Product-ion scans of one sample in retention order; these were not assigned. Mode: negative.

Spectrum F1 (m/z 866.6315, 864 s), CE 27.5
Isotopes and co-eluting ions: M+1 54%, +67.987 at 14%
# m/z	height
91.9763	15.75
178.9462	8.43
243.8752	9.51
259.2437	12.13
303.2336	100.00
354.1390	8.74
360.1837	9.71
520.3792	14.86

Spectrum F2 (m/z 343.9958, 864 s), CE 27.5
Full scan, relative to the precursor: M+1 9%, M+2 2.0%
# m/z	height
91.9755	57.03
179.2048	25.83
192.9104	21.57
256.0150	65.38
300.0057	100.00
343.9934	35.13

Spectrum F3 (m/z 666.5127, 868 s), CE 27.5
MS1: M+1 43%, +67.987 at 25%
# m/z	height
78.9595	19.06
85.9327	5.20
91.9738	43.99
134.0957	5.20
152.9966	34.96
198.8323	5.80
241.2177	100.00
261.7904	5.76
288.2928	33.30
288.3499	5.99
377.2115	13.76
415.0803	6.50
475.0481	6.71
620.3628	9.58
622.3812	17.75

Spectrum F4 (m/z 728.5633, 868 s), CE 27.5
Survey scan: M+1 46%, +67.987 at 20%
# m/z	height
91.9726	6.98
281.2489	100.00
309.2801	10.41
464.3157	6.46

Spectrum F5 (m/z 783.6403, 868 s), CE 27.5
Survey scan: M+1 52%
# m/z	height
78.9596	30.25
88.1041	10.21
91.9758	25.20
168.0440	99.27
257.2872	11.64
352.2708	11.33
512.1889	14.05
783.6432	100.00

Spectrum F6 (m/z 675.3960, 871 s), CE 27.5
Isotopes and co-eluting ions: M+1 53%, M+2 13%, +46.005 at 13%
# m/z	height
54.0396	39.45
58.9523	41.16
74.0502	52.98
79.9400	51.03
91.9724	100.00
91.9782	93.85
111.8401	54.69
202.1686	48.32
210.2312	56.45
358.7311	59.62
369.1800	58.69
422.3965	75.10
529.4650	99.07

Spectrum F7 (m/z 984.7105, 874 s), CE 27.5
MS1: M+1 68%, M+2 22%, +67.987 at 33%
# m/z	height
74.9522	5.78
91.9724	18.01
91.9783	14.75
112.9874	9.17
143.8346	6.77
200.2491	7.17
259.2422	10.22
283.2635	48.73
292.2914	7.52
303.2336	100.00
766.5420	14.99

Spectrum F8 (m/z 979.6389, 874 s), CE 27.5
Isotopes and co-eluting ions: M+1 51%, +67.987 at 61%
# m/z	height
91.9725	30.69
91.9784	22.00
112.9872	100.00
163.1242	10.88
208.0070	10.80
260.1544	10.59
303.7709	10.88
439.3203	10.36
498.5819	11.17
499.5767	11.91
641.2708	11.32
760.2931	11.80
783.6269	18.62

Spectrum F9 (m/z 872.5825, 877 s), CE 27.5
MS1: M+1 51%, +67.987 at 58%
# m/z	height
61.9803	22.66
91.9721	37.30
91.9780	53.32
125.9131	19.98
164.8553	21.81
182.1110	22.17
233.8172	19.85
279.2336	24.05
283.2430	56.05
303.2324	98.49
307.2646	27.51
327.2331	100.00
336.0881	19.42
337.7094	25.88
352.8348	21.12
357.2752	23.60
494.3611	25.46
804.5980	32.13

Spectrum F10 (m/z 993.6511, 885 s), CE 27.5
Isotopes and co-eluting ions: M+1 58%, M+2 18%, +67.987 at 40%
# m/z	height
112.9871	100.00
797.6573	18.08

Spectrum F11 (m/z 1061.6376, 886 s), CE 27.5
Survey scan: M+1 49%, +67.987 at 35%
# m/z	height
91.9749	12.71
112.9871	100.00
180.9746	6.51

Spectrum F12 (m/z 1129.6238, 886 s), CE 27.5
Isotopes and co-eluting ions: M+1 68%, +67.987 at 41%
# m/z	height
91.9714	15.78
91.9776	31.84
112.9870	100.00
180.0426	6.87
180.9741	21.12
205.0208	9.23
227.0440	6.84
248.9608	16.76
292.7744	7.01
294.3244	8.26
421.7792	8.49
1038.4856	7.84

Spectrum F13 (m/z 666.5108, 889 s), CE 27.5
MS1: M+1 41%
# m/z	height
52.9118	6.33
78.9593	11.56
91.9774	17.05
152.9970	28.22
241.2181	100.00
288.2914	45.02
377.2092	18.51
459.3699	8.11
460.6617	8.40

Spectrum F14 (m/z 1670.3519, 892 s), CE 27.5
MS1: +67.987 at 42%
# m/z	height
168.0441	14.28
797.6552	100.00
798.6588	77.69

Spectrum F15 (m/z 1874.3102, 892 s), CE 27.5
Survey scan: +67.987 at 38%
# m/z	height
139.3295	13.96
167.5412	17.85
204.0130	16.75
215.0755	16.54
333.4261	21.09
487.3862	27.71
564.2354	24.82
797.6616	100.00
1109.9265	26.44

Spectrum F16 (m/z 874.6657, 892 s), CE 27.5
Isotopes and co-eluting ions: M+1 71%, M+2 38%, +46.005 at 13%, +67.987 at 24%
# m/z	height
61.9882	100.00
91.9751	26.15
303.2345	6.67
365.1930	6.09
619.9886	7.62
797.6520	13.98

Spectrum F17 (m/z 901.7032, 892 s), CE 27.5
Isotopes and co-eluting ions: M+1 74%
# m/z	height
68.9959	7.28
69.9281	6.74
72.0139	7.63
78.9593	7.21
89.0252	100.00
91.9754	85.64
168.0442	13.87
344.0870	8.44
409.1391	8.86
507.6031	9.12
645.4698	8.75
797.6559	90.87

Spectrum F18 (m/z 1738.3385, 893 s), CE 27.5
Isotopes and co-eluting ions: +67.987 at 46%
# m/z	height
168.0439	7.30
797.6555	100.00
798.6588	49.73
845.9120	4.54
1132.0519	4.27
1186.8337	4.26
1443.1903	4.25

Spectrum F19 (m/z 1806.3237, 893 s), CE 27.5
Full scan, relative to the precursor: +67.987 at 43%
# m/z	height
125.6724	4.88
169.4937	5.62
173.7862	6.13
248.5247	8.26
430.2319	8.06
769.4510	11.96
797.6544	100.00

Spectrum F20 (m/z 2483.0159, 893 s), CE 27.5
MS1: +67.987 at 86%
# m/z	height
797.6543	100.00
798.6565	18.10

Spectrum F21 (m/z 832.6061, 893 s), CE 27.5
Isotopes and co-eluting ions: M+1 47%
# m/z	height
91.9718	7.06
91.9769	15.06
112.8665	5.90
168.0442	14.42
237.1324	7.57
281.2489	100.00
283.2652	26.88
653.2170	8.14
772.6448	14.39
779.8546	7.09

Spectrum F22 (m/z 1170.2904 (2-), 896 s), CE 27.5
# m/z	height
309.6070	43.24
797.6557	100.00

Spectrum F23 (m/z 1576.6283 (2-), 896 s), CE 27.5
# m/z	height
228.7537	4.32
306.0831	15.62
485.5501	5.54
666.9546	6.62
797.6554	100.00
798.6608	46.07
799.6698	8.53
1175.8066	8.32
1482.9160	29.74
1483.9104	32.06
1484.9316	11.73
1518.7189	7.25
1643.4031	7.16
2046.2670	9.00

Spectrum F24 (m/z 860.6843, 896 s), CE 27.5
# m/z	height
78.9594	5.55
168.0439	14.17
283.2643	34.16
309.2799	100.00
799.6641	4.71
800.6633	33.59

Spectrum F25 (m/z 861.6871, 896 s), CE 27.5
# m/z	height
91.9738	8.40
168.0443	7.26
283.2643	42.85
284.2683	20.50
309.2799	100.00
310.2836	77.39
508.3422	4.64
509.3417	4.30
801.6536	20.10

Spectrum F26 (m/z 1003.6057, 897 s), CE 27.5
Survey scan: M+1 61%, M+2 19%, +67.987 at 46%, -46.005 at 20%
# m/z	height
91.9707	26.07
91.9770	100.00
103.9484	11.32
212.0217	12.62
234.0241	15.75
364.7945	15.97
697.3471	14.36
824.3979	20.96

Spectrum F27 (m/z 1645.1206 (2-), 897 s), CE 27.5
# m/z	height
306.0829	10.26
312.2797	13.09
376.0051	11.47
771.6348	54.15
772.6421	21.45
797.6519	100.00
798.6619	36.82
860.2753	14.51
1482.9072	61.23
1483.9088	36.40
2290.5361	19.86
2517.2219	16.80

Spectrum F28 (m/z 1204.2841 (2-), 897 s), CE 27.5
# m/z	height
237.6651	53.37
256.6965	57.47
260.0605	64.36
545.4830	78.76
727.8063	74.76
812.6115	83.74
1144.7316	92.72
1370.9634	89.79
2025.4465	100.00

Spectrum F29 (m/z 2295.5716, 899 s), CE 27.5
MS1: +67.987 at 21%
# m/z	height
213.3948	31.10
233.3569	24.77
239.5181	29.49
257.4454	31.37
269.7791	31.91
306.0859	65.14
327.4640	36.72
332.9825	30.76
506.7834	40.41
773.3589	44.85
1482.9091	100.00

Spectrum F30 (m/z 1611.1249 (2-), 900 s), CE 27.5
# m/z	height
285.8750	57.52
1205.8636	72.07
1334.0776	84.91
1646.6763	100.00

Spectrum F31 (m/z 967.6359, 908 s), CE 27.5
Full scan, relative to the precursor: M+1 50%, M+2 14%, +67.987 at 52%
# m/z	height
91.9772	5.65
112.9870	100.00
771.6367	14.22

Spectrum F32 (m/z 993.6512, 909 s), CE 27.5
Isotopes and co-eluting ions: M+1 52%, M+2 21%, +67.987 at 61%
# m/z	height
91.9734	13.64
91.9787	7.14
112.9871	100.00
123.0007	4.76
168.0430	5.65
180.9738	6.10
245.3068	5.39
252.1179	5.71
442.1662	5.65
464.3379	5.40
610.3151	5.29
639.9047	5.49
797.6577	17.29

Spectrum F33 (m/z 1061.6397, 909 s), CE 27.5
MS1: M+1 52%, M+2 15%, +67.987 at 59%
# m/z	height
91.9744	43.65
112.9872	100.00
181.9175	10.16
248.1048	9.29
298.0608	8.90
518.1922	10.04
653.2314	9.66

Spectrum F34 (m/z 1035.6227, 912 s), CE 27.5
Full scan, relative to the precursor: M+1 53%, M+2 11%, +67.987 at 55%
# m/z	height
91.9723	7.39
91.9782	6.72
112.9872	100.00
118.0035	4.16
157.0905	4.07
180.9735	8.64
231.7991	4.28
237.2140	4.02

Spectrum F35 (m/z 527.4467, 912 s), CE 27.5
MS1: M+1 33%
# m/z	height
59.9561	0.68
86.9149	0.82
91.9751	3.93
329.7445	0.94
527.4470	100.00

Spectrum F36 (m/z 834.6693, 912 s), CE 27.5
# m/z	height
91.9786	4.09
168.0444	9.27
283.2643	100.00
508.3422	4.20
774.6509	18.62

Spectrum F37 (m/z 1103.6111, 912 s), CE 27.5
# m/z	height
91.9750	17.64
112.9872	60.06
180.9747	13.78
220.1471	9.14
221.1553	75.29
222.1593	16.49
236.1060	100.00
237.1086	20.26
248.9607	8.98
293.1762	29.42
294.1796	9.17
407.0068	4.73
669.3156	4.08

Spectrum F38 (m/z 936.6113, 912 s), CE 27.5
# m/z	height
82.9467	40.41
91.9752	47.12
126.9062	23.06
126.9374	100.00
127.0028	23.21
303.2329	36.67
311.8826	7.37
365.3429	16.74
630.5222	7.87

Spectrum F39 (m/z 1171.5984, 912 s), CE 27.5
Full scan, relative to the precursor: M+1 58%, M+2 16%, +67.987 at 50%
# m/z	height
91.9746	31.30
112.9870	100.00
162.8659	8.66
239.2912	8.51
248.9615	22.20
369.2591	9.72
469.4994	9.37

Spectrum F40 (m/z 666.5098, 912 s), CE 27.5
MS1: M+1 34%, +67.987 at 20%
# m/z	height
78.9597	22.55
82.0478	8.75
91.9775	17.76
152.9975	28.03
241.2175	100.00
244.7848	10.49
256.0385	10.50
288.2930	28.08
333.3590	11.18
377.2104	18.82
500.1877	8.70
651.9209	9.88

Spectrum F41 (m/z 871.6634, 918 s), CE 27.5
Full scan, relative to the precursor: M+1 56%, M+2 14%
# m/z	height
61.9883	100.00
91.9772	8.17

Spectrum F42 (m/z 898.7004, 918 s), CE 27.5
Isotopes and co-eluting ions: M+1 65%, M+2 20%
# m/z	height
89.0251	100.00
91.9744	15.73

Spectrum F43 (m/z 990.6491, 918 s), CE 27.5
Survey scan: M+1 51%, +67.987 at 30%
# m/z	height
91.9719	14.89
91.9780	32.01
104.9642	12.15
105.0458	10.97
112.9873	100.00
471.0924	13.33
719.1660	13.53

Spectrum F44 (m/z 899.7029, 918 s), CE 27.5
# m/z	height
89.0252	48.90
91.9747	15.27
112.9872	100.00
771.6424	15.27

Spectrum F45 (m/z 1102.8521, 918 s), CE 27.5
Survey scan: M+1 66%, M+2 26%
# m/z	height
91.9745	32.35
112.9870	10.80
204.1784	8.83
220.1484	16.81
221.1558	69.58
236.1063	100.00
293.1755	31.64
314.1948	7.48
1033.6418	9.24

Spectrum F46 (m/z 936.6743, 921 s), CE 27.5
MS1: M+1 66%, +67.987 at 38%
# m/z	height
65.9058	15.21
82.9463	26.73
91.9743	100.00
126.9066	24.60
126.9376	41.24
127.0029	22.52
131.0714	16.13
303.2332	57.86
365.3442	28.47
399.7808	23.43
515.2604	20.75

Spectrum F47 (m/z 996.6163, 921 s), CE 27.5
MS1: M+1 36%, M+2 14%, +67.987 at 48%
# m/z	height
91.9756	76.37
112.9872	100.00
166.0396	14.73
255.8266	17.82
255.9617	18.43
454.8101	15.97
915.7208	18.77

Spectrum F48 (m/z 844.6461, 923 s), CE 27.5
# m/z	height
59.0139	20.19
91.9764	72.80
230.9844	18.35
279.2332	100.00
500.0730	18.73
772.0131	21.08
783.7226	19.20
784.6420	24.62

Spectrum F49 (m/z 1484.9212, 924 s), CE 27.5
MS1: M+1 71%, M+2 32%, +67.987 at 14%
# m/z	height
133.1206	50.98
257.9789	61.57
269.1689	53.71
306.0837	100.00
319.9549	51.46
403.2045	48.49
410.7106	52.00
466.4908	50.39
517.6866	52.29
545.3141	53.42
555.1813	64.26
877.8163	58.50
1196.5026	62.06
1484.9106	84.08

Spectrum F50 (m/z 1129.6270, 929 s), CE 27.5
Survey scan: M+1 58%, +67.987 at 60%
# m/z	height
91.9728	31.13
91.9790	13.31
112.9871	100.00
133.8633	6.85
180.9740	21.70
237.2397	7.32
248.9610	14.61
287.0163	7.06
290.7567	6.89
422.3289	6.84
678.8273	7.56
782.0002	7.32

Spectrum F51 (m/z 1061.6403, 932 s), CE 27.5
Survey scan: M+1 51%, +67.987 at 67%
# m/z	height
81.8757	4.41
91.9719	13.17
91.9782	12.11
111.1408	4.03
112.9872	100.00
180.9731	7.18
209.9465	5.09
270.3010	4.58
281.1852	4.64
392.9839	4.57
967.0611	6.04

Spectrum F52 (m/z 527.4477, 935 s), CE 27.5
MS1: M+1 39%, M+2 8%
# m/z	height
91.9750	0.63
527.4471	100.00

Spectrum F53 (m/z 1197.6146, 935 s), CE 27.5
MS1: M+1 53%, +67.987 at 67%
# m/z	height
91.9772	68.26
112.9870	100.00
119.0831	11.61
180.9736	26.10
248.9612	19.89
254.8528	11.36
355.6784	12.65
585.4062	14.58
1046.2660	14.78
1148.6055	18.35

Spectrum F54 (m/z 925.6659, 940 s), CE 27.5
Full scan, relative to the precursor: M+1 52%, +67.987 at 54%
# m/z	height
91.9758	28.20
112.9871	100.00
127.8732	4.48
145.1191	4.97
206.0456	5.05
293.9364	4.89
388.9058	5.38
424.6667	4.86
468.9707	5.79
556.2542	5.77
797.6569	17.58

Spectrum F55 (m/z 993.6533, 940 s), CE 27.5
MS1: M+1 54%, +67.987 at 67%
# m/z	height
83.9769	6.70
91.9738	49.61
91.9799	13.50
112.9870	100.00
117.9791	7.41
180.9740	6.81
204.9229	6.78
330.4113	6.91
384.0854	7.60
615.9241	7.53
797.6501	14.05
900.0338	8.32

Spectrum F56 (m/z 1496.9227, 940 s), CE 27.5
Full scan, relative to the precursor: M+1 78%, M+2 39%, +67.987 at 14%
# m/z	height
119.0364	13.55
158.0472	18.02
306.0825	100.00
404.0522	11.02
620.4320	11.72
986.7603	14.03
1189.8148	21.19
1496.9314	65.23

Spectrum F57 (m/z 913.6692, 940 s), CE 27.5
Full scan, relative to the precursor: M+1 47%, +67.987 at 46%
# m/z	height
91.9772	50.20
112.9869	100.00
279.2357	14.17
336.3676	13.50
361.3109	29.81
362.3157	31.15

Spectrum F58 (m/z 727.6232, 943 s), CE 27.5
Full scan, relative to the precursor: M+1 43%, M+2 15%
# m/z	height
61.9884	100.00
91.9753	37.06
283.1007	8.95
530.8016	9.22

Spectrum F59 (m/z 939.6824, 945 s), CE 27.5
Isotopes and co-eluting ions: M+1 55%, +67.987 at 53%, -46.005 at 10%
# m/z	height
91.9773	62.16
112.9871	100.00
148.0418	18.10
171.0881	13.81
253.8914	16.16
278.7380	15.47
811.6719	30.05
935.2941	19.74

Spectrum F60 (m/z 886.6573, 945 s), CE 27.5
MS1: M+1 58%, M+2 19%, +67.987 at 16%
# m/z	height
91.9774	43.14
189.0548	11.40
279.2329	100.00
339.3262	29.88
390.1036	10.28
576.7401	10.38

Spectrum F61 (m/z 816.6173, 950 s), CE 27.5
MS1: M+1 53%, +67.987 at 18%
# m/z	height
91.9741	22.12
101.9187	6.20
102.8476	5.30
109.8545	6.51
235.7356	5.93
281.2485	100.00
405.1203	6.67
465.0648	6.39
500.9998	6.84
577.3969	6.78
680.9072	6.20
732.2235	6.03
816.6058	6.59

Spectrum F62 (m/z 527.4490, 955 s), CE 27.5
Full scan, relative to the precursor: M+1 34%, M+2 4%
# m/z	height
54.9820	3.45
68.9202	3.45
91.9779	8.96
267.0470	3.56
291.3170	4.16
292.6790	3.74
398.6674	3.93
527.4470	100.00

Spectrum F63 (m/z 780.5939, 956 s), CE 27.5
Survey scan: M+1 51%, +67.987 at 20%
# m/z	height
87.0858	4.66
91.9748	18.69
107.9098	4.26
228.9355	5.59
305.2486	100.00
474.3391	5.23
492.3427	6.04
501.8189	4.07
503.3963	4.44

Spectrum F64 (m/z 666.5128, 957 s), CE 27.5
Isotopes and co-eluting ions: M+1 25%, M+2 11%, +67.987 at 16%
# m/z	height
78.9594	10.74
90.8961	11.64
91.9773	45.46
131.1058	12.92
133.0769	10.55
152.9973	37.38
197.8208	13.43
223.0986	14.48
240.8875	12.66
241.2179	100.00
284.7129	13.90
288.2946	29.69
312.3789	12.72
319.7924	13.06
466.1388	12.49

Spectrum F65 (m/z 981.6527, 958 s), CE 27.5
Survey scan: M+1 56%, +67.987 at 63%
# m/z	height
91.9730	5.56
112.9873	100.00
180.9742	4.80
785.6565	17.88

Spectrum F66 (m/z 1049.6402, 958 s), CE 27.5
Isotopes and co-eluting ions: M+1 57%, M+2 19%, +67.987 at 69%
# m/z	height
91.9744	11.21
112.9872	100.00
180.9746	7.14

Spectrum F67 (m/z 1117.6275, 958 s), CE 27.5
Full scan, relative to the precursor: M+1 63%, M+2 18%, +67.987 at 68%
# m/z	height
91.9751	12.15
112.9871	100.00
180.9739	14.95
248.9601	14.59

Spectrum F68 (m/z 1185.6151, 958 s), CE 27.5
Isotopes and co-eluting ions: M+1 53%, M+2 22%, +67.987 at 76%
# m/z	height
91.9770	25.85
112.9871	100.00
180.9742	17.97
222.7683	5.22
224.9662	4.27
248.9604	22.34
276.9324	4.10
446.6660	5.10
730.7934	5.47
806.5315	5.21
878.0072	4.73

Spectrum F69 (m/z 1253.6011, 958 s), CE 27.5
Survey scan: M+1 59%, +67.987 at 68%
# m/z	height
90.9930	5.62
91.9725	15.03
91.9784	14.38
110.9376	5.67
112.9871	100.00
132.0637	7.45
180.9740	22.74
189.1888	6.43
211.8314	5.97
211.9429	7.48
248.9608	41.89
291.8309	7.40
334.6509	8.35
374.2211	6.43
379.8789	7.12
465.2171	7.24
797.7494	7.67
1161.0127	8.12

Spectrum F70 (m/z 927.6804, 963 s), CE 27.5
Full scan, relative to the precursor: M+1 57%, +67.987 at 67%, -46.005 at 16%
# m/z	height
67.0389	27.98
91.9726	98.58
91.9788	58.64
97.0570	25.73
112.9871	53.56
127.0025	100.00
351.7741	27.76
367.1676	28.52
401.4320	30.62
785.6451	33.79

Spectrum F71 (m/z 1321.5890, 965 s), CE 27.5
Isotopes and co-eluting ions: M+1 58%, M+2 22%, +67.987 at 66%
# m/z	height
91.9715	17.49
91.9776	53.47
112.9870	100.00
180.9744	25.17
188.7806	10.51
228.9795	9.58
247.1397	11.65
248.9608	43.68
321.6563	11.74
370.7787	13.92
382.7591	12.47

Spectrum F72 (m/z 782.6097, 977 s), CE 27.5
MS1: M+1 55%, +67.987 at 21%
# m/z	height
91.9767	8.44
281.2490	6.86
305.2487	100.00
476.3523	4.44
494.3643	14.25

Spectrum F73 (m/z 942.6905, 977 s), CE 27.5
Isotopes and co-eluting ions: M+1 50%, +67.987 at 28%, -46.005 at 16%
# m/z	height
74.0731	10.74
91.9723	25.88
91.9783	25.27
112.9870	100.00
315.6619	11.29
408.2899	11.77
634.9738	12.99
662.7561	16.22

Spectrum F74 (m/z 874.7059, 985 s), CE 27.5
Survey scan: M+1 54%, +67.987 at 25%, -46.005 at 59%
# m/z	height
89.0252	63.92
91.9726	92.09
91.9790	51.17
101.0255	31.69
160.8558	28.34
237.1106	29.91
303.2327	100.00
352.2068	27.66
814.6811	36.16

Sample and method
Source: Mus musculus
MS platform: Thermo Q Exactive Orbitrap
Study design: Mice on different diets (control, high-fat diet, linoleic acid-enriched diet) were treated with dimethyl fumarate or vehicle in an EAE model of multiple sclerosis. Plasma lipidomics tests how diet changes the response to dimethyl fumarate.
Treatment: dimethyl fumarate
Medium: linoleic acid-enriched diet
Material: blood plasma
Sample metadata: diet: LA; sample source: Plasma
Study: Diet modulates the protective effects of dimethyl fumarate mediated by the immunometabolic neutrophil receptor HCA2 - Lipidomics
